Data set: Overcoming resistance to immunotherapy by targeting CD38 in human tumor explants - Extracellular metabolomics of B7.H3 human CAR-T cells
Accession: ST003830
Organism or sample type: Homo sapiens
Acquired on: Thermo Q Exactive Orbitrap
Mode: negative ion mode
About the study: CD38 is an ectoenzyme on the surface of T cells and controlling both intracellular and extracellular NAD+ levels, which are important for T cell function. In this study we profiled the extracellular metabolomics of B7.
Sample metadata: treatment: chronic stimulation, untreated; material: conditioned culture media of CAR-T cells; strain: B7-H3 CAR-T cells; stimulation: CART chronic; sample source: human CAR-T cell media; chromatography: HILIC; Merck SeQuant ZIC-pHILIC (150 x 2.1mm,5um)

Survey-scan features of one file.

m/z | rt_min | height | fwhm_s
109.029 | 2.91 | 8.5e5 | 10
134.061 | 2.93 | 2.3e6 | 8
98.025 | 2.95 | 1.5e6 | 24
209.045 | 2.95 | 9.4e5 | 18
136.040 | 2.95 | 6.7e5 | 21
72.009 | 2.95 | 4.7e5 | 8
123.902 | 2.95 | 4.5e5 | 28
194.049 | 2.95 | 3.6e5 | 18
87.009 | 2.97 | 1.3e6 | 9
247.045 | 2.97 | 3.4e5 | 14
83.991 | 2.97 | 3.2e5 | 16
116.035 | 2.99 | 1.6e6 | 10
188.092 | 2.99 | 8.8e5 | 23
225.051 | 2.99 | 7.0e5 | 18
137.035 | 2.99 | 7.0e5 | 24
223.072 | 2.99 | 6.1e5 | 28
156.066 | 2.99 | 5.0e5 | 24
241.083 | 2.99 | 4.8e5 | 17
191.046 | 2.99 | 4.7e5 | 23
128.017 | 2.99 | 4.5e5 | 24
199.108 | 2.99 | 3.3e5 | 17
91.055 | 2.99 | 3.1e5 | 18
225.040 | 2.99 | 2.9e5 | 32
178.044 | 2.99 | 2.9e5 | 15
313.094 | 2.99 | 2.8e5 | 22
209.056 | 3.01 | 1.8e6 | 33
125.035 | 3.01 | 9.7e5 | 25
424.126 | 3.01 | 4.2e5 | 30
203.002 | 3.01 | 2.9e5 | 12
134.061 | 3.02 | 3.1e6 | 7
144.045 | 3.02 | 7.6e5 | 15
200.033 | 3.02 | 6.4e5 | 17
172.025 | 3.02 | 4.4e5 | 14
218.049 | 3.02 | 2.9e5 | 16
227.019 | 3.04 | 3.1e6 | 13
258.007 | 3.04 | 3.8e5 | 13
190.054 | 3.04 | 3.3e5 | 16
357.061 | 3.06 | 4.7e5 | 18
178.059 | 3.06 | 4.4e5 | 17
288.054 | 3.06 | 4.1e5 | 17
